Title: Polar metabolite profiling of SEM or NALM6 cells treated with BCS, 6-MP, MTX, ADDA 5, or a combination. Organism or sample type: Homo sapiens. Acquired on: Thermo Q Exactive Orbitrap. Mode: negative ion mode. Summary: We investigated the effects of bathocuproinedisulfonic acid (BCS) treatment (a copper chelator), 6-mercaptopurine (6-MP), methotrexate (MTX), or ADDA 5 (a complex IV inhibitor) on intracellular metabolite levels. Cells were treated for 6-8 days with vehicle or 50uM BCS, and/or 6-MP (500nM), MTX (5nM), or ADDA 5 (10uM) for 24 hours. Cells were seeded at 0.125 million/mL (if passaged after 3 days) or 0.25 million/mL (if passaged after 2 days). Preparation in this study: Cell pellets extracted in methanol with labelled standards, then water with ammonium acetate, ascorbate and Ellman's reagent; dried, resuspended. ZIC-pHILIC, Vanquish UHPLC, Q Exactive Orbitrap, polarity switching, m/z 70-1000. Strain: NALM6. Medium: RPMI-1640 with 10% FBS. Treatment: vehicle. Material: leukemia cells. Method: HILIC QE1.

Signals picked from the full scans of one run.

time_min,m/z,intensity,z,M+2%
11.28,101.025,2.4e6,-,-
11.28,99.009,1.6e6,-,-
11.28,80.965,1.4e6,-,-
11.28,87.009,1.3e6,-,-
11.28,110.025,1.2e6,-,-
11.28,117.019,1.2e6,-,-
11.28,96.970,1.1e6,-,-
11.28,88.004,1.1e6,-,-
11.28,89.024,1.0e6,-,-
11.28,136.041,7.9e5,-,-
11.28,166.015,6.3e5,-,-
11.28,85.030,6.1e5,-,-
11.28,188.020,5.6e5,-,-
11.28,161.009,5.4e5,-,-
11.28,100.041,5.1e5,-,-
11.28,85.004,5.1e5,-,-
11.28,83.025,5.1e5,-,-
11.28,122.025,5.1e5,-,-
11.28,76.970,5.0e5,-,-
11.28,98.025,4.5e5,-,-
11.31,96.960,2.0e6,-,-
11.31,133.014,1.9e6,-,-
11.31,425.039,1.2e6,1,-
11.31,423.024,1.2e6,1,-
11.31,116.983,1.0e6,-,-
11.31,129.031,9.0e5,-,-
11.31,202.942,8.6e5,-,-
11.33,175.025,6.3e6,1,-
11.33,145.014,3.3e6,1,-
11.33,235.010,2.4e6,1,-
11.33,127.004,2.1e6,1,-
11.33,306.986,2.0e6,1,10
11.33,123.009,1.9e6,-,-
11.33,182.010,1.6e6,1,-
11.33,138.020,1.6e6,-,-
11.33,169.992,1.4e6,-,-
11.33,213.982,1.3e6,-,-
11.33,155.000,1.2e6,-,-
11.33,186.005,1.1e6,-,-
11.33,335.017,9.7e5,-,-
11.33,257.982,9.5e5,1,27
11.33,127.999,8.4e5,-,-
11.33,169.014,8.1e5,-,-
11.33,199.983,6.6e5,-,-
11.33,142.015,6.3e5,-,-
11.33,313.005,6.3e5,-,-
11.33,347.967,6.1e5,1,-
11.33,134.047,5.9e5,-,-
11.33,231.015,5.6e5,-,-
11.33,126.020,5.6e5,-,-
11.36,362.085,7.7e5,1,-
11.36,364.991,4.9e5,1,18
11.36,427.055,4.6e5,-,-
11.46,402.996,6.5e5,-,-
11.47,482.962,3.4e6,-,-
11.47,504.931,4.5e5,-,-
11.50,106.996,3.2e6,-,-
11.50,123.009,2.2e6,1,-
11.50,124.017,1.3e6,-,-
11.50,125.025,1.1e6,-,-
11.61,216.015,2.3e6,-,-
11.66,306.986,1.6e6,1,-
11.66,270.992,8.0e5,1,4
11.66,257.982,6.9e5,1,11
11.66,338.989,6.2e5,-,-
11.72,123.999,5.2e6,-,-
11.72,423.023,3.1e6,1,-
11.72,306.986,1.7e6,1,9
11.72,257.982,9.8e5,1,21
11.72,335.017,8.4e5,-,-
11.72,481.978,7.7e5,-,-
11.72,270.992,7.1e5,-,-
11.72,458.903,6.7e5,-,-
11.72,422.027,6.6e5,-,-
11.72,425.039,6.4e5,1,-
11.72,338.989,5.1e5,1,-
11.80,207.015,1.0e6,-,-
11.80,199.008,7.6e5,-,-
11.80,163.025,6.8e5,-,-
11.83,423.023,6.3e6,1,-
11.83,128.035,4.6e6,1,-
11.83,175.025,4.5e6,1,6
11.83,154.014,3.9e6,-,-
11.83,169.992,2.4e6,1,-
11.83,306.986,2.1e6,1,9
11.83,138.020,2.0e6,1,-
11.83,127.004,1.9e6,-,-
11.83,257.982,1.7e6,1,22
11.83,422.027,1.5e6,-,-
11.83,182.010,1.4e6,1,5
11.83,165.041,1.4e6,-,-
11.83,138.986,1.1e6,-,-
11.83,425.039,9.9e5,1,-
11.83,364.991,7.6e5,1,11
11.83,110.025,7.5e5,-,-
11.83,122.991,6.9e5,-,-
11.83,168.984,6.9e5,-,-
11.83,136.041,6.8e5,-,-
11.83,255.233,6.7e5,1,-
11.83,366.971,6.4e5,1,5
11.83,482.962,6.3e5,1,-
11.83,304.996,6.0e5,-,-
11.83,335.063,6.0e5,1,-
11.83,407.028,6.0e5,1,-
11.83,134.047,5.4e5,-,-
11.83,351.038,5.1e5,-,-
11.83,126.020,5.1e5,-,-
11.83,505.990,5.0e5,1,-
11.83,422.040,4.9e5,-,-
11.88,213.982,4.6e6,1,4
11.88,129.019,2.4e6,-,-
11.88,110.991,2.3e6,-,-
11.88,136.994,1.5e6,-,-
11.88,125.007,1.2e6,-,-
11.88,139.994,9.9e5,-,-
11.88,101.025,9.0e5,-,-
11.88,458.903,8.0e5,1,48
11.88,135.986,7.8e5,-,-
11.88,152.989,6.8e5,-,-
11.88,122.025,5.4e5,-,-
11.88,319.031,5.2e5,-,-
11.88,166.015,5.2e5,-,-
11.88,117.019,4.9e5,-,-
11.88,198.986,4.7e5,-,-
11.88,151.994,4.5e5,-,-
11.91,423.023,9.3e5,-,-
11.99,105.019,2.4e6,-,-
11.99,89.025,1.3e6,-,-
11.99,99.009,1.3e6,-,-
11.99,110.991,1.3e6,-,-
11.99,80.965,1.2e6,-,-
11.99,75.009,1.2e6,-,-
11.99,88.004,1.1e6,-,-
11.99,129.031,9.9e5,-,-
11.99,87.009,8.9e5,-,-
11.99,96.970,8.3e5,-,-
11.99,110.025,8.2e5,-,-
11.99,152.989,7.1e5,-,-
11.99,163.025,6.1e5,-,-
11.99,138.020,5.5e5,-,-
11.99,85.005,4.6e5,-,-
11.99,257.982,4.5e5,-,-
11.99,74.025,4.5e5,-,-
12.01,423.023,8.6e5,-,-
12.07,213.982,6.2e6,1,-
12.07,123.999,5.2e6,1,5
12.07,154.014,4.9e6,1,-
12.07,94.981,4.6e6,-,-
12.07,88.988,2.8e6,-,-
12.07,175.025,1.9e6,1,-
12.07,306.986,1.5e6,-,-
12.07,169.992,1.3e6,-,-
12.07,182.010,1.1e6,1,-
12.07,216.015,1.0e6,-,-
12.07,335.017,8.7e5,1,-
12.07,165.041,5.8e5,-,-
12.07,136.994,5.2e5,-,-
12.10,135.030,3.5e6,-,-
12.10,147.030,3.3e6,1,-
12.10,129.020,3.3e6,1,-
12.10,128.036,3.2e6,1,-
12.10,101.025,1.5e6,-,-
12.10,111.009,1.5e6,-,-
12.10,145.014,1.4e6,1,-
12.10,127.004,1.2e6,-,-
12.10,129.031,9.3e5,-,-
12.10,166.015,6.5e5,-,-
12.10,136.041,6.5e5,-,-
12.10,115.004,4.7e5,-,-
12.23,423.023,5.1e5,-,-
12.26,138.020,5.9e5,-,-
12.29,154.015,5.2e6,-,-
12.29,213.982,2.8e6,-,-
12.29,106.996,2.4e6,-,-
12.29,123.999,1.4e6,-,-
12.29,216.015,1.1e6,-,-
12.31,423.024,6.4e5,-,-
12.32,128.036,2.9e6,-,-
12.32,88.988,2.1e6,-,-
12.32,361.042,1.7e6,-,-
12.32,306.986,1.6e6,1,8
12.32,257.982,1.3e6,-,-
12.32,105.019,1.2e6,-,-
12.32,335.017,8.8e5,1,10
12.32,315.995,8.2e5,-,-
12.32,364.991,4.8e5,-,-
12.37,423.023,5.9e6,1,-
12.37,257.982,5.1e6,1,11
12.37,129.020,3.1e6,1,-
12.37,147.030,2.9e6,1,-
12.37,163.025,2.5e6,-,-
12.37,145.014,1.8e6,-,-
12.37,75.009,1.8e6,-,-
12.37,315.995,1.5e6,1,-
12.37,191.020,1.5e6,-,-
12.37,96.970,1.4e6,-,-
12.37,101.025,1.4e6,-,-
12.37,304.996,1.4e6,1,-
12.37,422.027,1.3e6,-,-
12.37,133.015,1.3e6,-,-
